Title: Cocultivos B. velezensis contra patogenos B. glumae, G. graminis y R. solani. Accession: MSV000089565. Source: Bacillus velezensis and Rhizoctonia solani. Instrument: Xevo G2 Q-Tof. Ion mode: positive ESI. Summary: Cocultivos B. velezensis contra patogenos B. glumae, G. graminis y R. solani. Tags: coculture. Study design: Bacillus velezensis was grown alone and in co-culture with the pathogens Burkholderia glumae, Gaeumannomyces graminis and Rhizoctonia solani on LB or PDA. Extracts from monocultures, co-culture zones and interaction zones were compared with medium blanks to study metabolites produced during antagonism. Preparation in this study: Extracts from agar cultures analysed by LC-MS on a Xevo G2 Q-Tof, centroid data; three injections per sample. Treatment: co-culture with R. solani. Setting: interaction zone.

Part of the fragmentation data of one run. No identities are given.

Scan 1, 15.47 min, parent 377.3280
|MZ|relative abundance|
|---|---|
|69.0738|69|
|93.0745|207|
|95.0896|82|
|105.0731|73|
|107.0890|144|
|121.1047|70|
|129.0738|127|
|141.0766|115|
|142.0826|464|
|143.0882|105|
|157.1062|999|
|158.1105|74|
|159.1218|310|
|183.1241|92|

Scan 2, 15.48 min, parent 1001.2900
|MZ|relative abundance|
|---|---|
|291.2357|10|
|329.2160|13|
|347.2280|19|
|675.4579|8|
|693.4763|47|
|694.4783|15|
|733.2286|9|
|999.7609|14|
|1001.2836|999|

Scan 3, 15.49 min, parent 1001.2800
|MZ|relative abundance|
|---|---|
|281.0594|5|
|291.2437|9|
|329.2158|18|
|347.2263|15|
|358.0663|6|
|675.4804|7|
|677.4812|6|
|693.4866|34|
|694.4861|9|
|1001.2844|999|

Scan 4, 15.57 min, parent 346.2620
|MZ|relative abundance|
|---|---|
|109.0143|48|
|136.0251|29|
|148.0269|32|
|149.0337|480|
|150.0403|116|
|151.0358|27|
|162.0417|242|
|163.0467|30|
|176.0597|17|
|346.2638|999|

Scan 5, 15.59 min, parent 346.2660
|MZ|relative abundance|
|---|---|
|109.0137|31|
|136.0268|28|
|148.0257|29|
|149.0335|450|
|150.0407|106|
|151.0300|16|
|162.0413|255|
|163.0455|32|
|176.0573|20|
|346.2638|999|

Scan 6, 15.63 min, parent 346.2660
|MZ|relative abundance|
|---|---|
|98.0187|15|
|108.0029|21|
|109.0147|34|
|136.0264|29|
|148.0250|28|
|149.0333|397|
|150.0415|106|
|162.0428|189|
|163.0468|45|
|176.0590|15|
|246.1375|15|
|346.2631|999|

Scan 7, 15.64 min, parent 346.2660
|MZ|relative abundance|
|---|---|
|80.0583|11|
|108.0069|12|
|109.0127|23|
|124.0270|16|
|136.0253|35|
|148.0256|18|
|149.0341|329|
|150.0402|72|
|162.0406|258|
|163.0496|47|
|211.0081|11|
|246.1350|11|
|344.2577|14|
|346.2641|999|

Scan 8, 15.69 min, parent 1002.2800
|MZ|relative abundance|
|---|---|
|1001.2816|820|
|1001.7239|25|
|1002.2844|999|
|1002.6962|6|
|1002.7701|6|

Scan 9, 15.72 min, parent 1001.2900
|MZ|relative abundance|
|---|---|
|357.0733|7|
|999.7543|7|
|1001.2824|999|

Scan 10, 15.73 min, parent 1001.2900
|MZ|relative abundance|
|---|---|
|999.7490|5|
|1001.2817|999|

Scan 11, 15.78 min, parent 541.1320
|MZ|relative abundance|
|---|---|
|541.1312|999|

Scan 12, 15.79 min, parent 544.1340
|MZ|relative abundance|
|---|---|
|543.1294|999|
|544.1307|629|

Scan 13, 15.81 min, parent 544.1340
|MZ|relative abundance|
|---|---|
|533.7215|9|
|544.1304|999|

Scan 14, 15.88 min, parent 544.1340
|MZ|relative abundance|
|---|---|
|543.1300|999|
|544.1292|536|
|544.4476|11|

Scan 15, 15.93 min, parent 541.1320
|MZ|relative abundance|
|---|---|
|541.1306|999|

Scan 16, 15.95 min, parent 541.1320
|MZ|relative abundance|
|---|---|
|148.0718|5|
|541.1317|999|

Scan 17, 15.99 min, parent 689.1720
|MZ|relative abundance|
|---|---|
|689.1695|999|

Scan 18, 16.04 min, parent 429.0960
|MZ|relative abundance|
|---|---|
|73.0508|469|
|147.0697|773|
|149.0487|363|
|159.0055|171|
|159.0329|181|
|213.0732|479|
|214.0762|248|
|215.0740|999|
|216.0795|118|
|225.0759|114|
|227.0742|413|
|324.9908|296|
|325.9968|191|
|326.9914|175|

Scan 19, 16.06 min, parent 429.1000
|MZ|relative abundance|
|---|---|
|73.0510|434|
|93.0759|177|
|95.0901|235|
|131.0392|136|
|147.0701|783|
|149.0483|380|
|213.0758|552|
|214.0774|417|
|215.0750|999|
|216.0768|187|
|225.0775|143|
|227.0726|153|
|261.0629|151|
|324.9935|505|

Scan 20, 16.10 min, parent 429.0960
|MZ|relative abundance|
|---|---|
|73.0502|355|
|107.0887|114|
|147.0686|715|
|149.0503|424|
|173.0250|206|
|179.0346|116|
|191.0015|195|
|213.0758|286|
|214.0803|251|
|215.0731|999|
|227.0711|190|
|324.9830|158|
|326.9968|152|
|341.0308|159|

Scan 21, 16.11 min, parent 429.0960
|MZ|relative abundance|
|---|---|
|73.0505|631|
|74.0522|180|
|147.0686|636|
|149.0486|999|
|173.0258|188|
|191.0038|175|
|213.0685|222|
|214.0749|241|
|215.0542|310|
|215.0764|895|
|216.0697|203|
|227.0645|218|
|324.9889|370|
|341.0222|199|

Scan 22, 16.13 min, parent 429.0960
|MZ|relative abundance|
|---|---|
|73.0494|403|
|147.0699|631|
|148.0712|117|
|213.0754|101|
|214.0748|393|
|215.0741|999|
|216.0761|154|
|226.0773|106|
|227.0733|243|
|324.9973|309|
|325.9999|212|
|329.0948|281|
|341.0606|135|
|342.0334|103|

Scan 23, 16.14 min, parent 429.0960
|MZ|relative abundance|
|---|---|
|73.0526|235|
|74.0536|92|
|100.0839|89|
|132.9886|188|
|147.0685|752|
|149.0457|574|
|149.0690|122|
|207.0398|152|
|213.0755|277|
|215.0731|999|
|227.0664|108|
|324.9981|159|
|325.9951|317|
|343.0244|121|

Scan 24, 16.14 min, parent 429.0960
|MZ|relative abundance|
|---|---|
|73.0512|248|
|93.0722|190|
|147.0700|999|
|148.0709|240|
|149.0504|311|
|213.0759|195|
|214.0769|164|
|215.0736|405|
|215.1418|235|
|225.0624|123|
|227.0726|329|
|228.0763|125|
|324.9966|154|
|416.4067|154|

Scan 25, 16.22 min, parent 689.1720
|MZ|relative abundance|
|---|---|
|689.1710|999|
|689.4969|6|
|689.6183|8|

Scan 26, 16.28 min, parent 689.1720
|MZ|relative abundance|
|---|---|
|570.4090|8|
|572.3335|7|
|576.2836|14|
|632.3353|96|
|633.3462|32|
|634.3357|35|
|648.3679|102|
|649.3716|32|
|650.3647|30|
|650.3992|13|
|651.3615|10|
|651.4064|7|
|675.9428|6|
|689.1693|999|

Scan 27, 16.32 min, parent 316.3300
|MZ|relative abundance|
|---|---|
|71.0883|228|
|88.0798|901|
|92.1103|58|
|102.0933|247|
|106.0906|999|
|114.1358|58|
|149.0610|58|
|154.9745|60|
|158.0680|60|
|214.1251|102|
|235.1055|75|
|278.1367|73|
|299.3244|69|
|316.3258|515|

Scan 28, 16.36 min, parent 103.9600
|MZ|relative abundance|
|---|---|
|65.0419|999|
|66.0476|152|
|67.0445|299|
|67.0544|130|
|79.0497|445|
|92.0439|171|
|93.0518|140|
|93.0596|134|

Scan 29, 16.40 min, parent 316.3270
|MZ|relative abundance|
|---|---|
|70.0674|485|
|70.0735|143|
|72.0233|74|
|85.1017|74|
|88.0804|694|
|89.0824|95|
|91.0595|108|
|102.0957|131|
|106.0901|999|
|160.1149|57|
|213.1161|92|
|298.3142|84|
|299.3171|142|
|316.3286|759|

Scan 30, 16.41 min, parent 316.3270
|MZ|relative abundance|
|---|---|
|57.0725|49|
|68.0550|60|
|70.0686|712|
|77.0420|53|
|88.0789|999|
|91.0358|47|
|102.0960|198|
|106.0903|963|
|213.1209|116|
|226.2285|54|
|251.1606|51|
|262.1394|62|
|298.3228|147|
|299.3247|80|
